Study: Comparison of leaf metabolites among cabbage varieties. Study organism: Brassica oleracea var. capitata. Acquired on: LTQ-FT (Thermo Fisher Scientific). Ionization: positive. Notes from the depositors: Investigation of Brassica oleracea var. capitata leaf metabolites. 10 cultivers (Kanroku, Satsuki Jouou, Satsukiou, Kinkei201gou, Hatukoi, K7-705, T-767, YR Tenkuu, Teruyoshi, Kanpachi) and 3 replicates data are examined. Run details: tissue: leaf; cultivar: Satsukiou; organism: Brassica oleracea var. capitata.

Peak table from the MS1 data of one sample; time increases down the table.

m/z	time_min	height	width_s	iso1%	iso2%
505.176	6.19	4.9e4	6	-	-
495.157	6.19	4.7e4	6	-	-
177.059	6.19	2.4e4	8	-	-
204.087	6.21	5.0e4	6	-	-
152.037	6.21	1.7e4	11	-	-
378.044	6.26	1.1e4	16	-	-
1189.432	6.30	3.4e4	7	-	-
1140.655	6.30	2.5e4	8	-	-
147.075	6.30	1.0e4	13	-	-
380.032	6.33	4.7e4	15	28	-
489.191	6.33	2.6e4	8	-	-
361.153	6.35	4.3e4	6	-	-
432.170	6.35	3.0e4	15	-	-
475.176	6.35	2.4e4	13	-	-
157.097	6.38	3.7e4	6	-	-
864.318	6.38	3.3e4	10	-	-
494.138	6.38	2.1e4	28	-	-
780.288	6.41	4.8e4	6	-	-
382.082	6.41	4.8e4	18	-	-
618.210	6.41	4.7e4	6	-	-
364.269	6.41	4.7e4	9	-	-
490.194	6.41	2.6e4	12	-	-
522.184	6.41	2.1e4	8	-	-
702.234	6.43	3.4e4	18	40	-
800.303	6.46	4.9e4	6	-	-
652.229	6.46	4.6e4	10	-	-
1027.353	6.46	4.4e4	7	-	-
505.176	6.46	3.9e4	10	-	-
1044.313	6.46	2.5e4	10	-	-
523.187	6.46	2.5e4	9	-	-
723.162	6.46	2.4e4	17	-	-
1495.847	6.46	2.3e4	23	-	-
702.252	6.46	2.2e4	15	-	-
723.214	6.46	1.2e4	15	-	-
377.041	6.48	4.0e4	15	-	-
684.255	6.48	3.3e4	12	-	-
490.184	6.48	2.6e4	10	-	-
723.181	6.48	2.3e4	19	-	-
685.227	6.48	8.9e3	10	-	-
1188.424	6.53	3.8e4	6	-	-
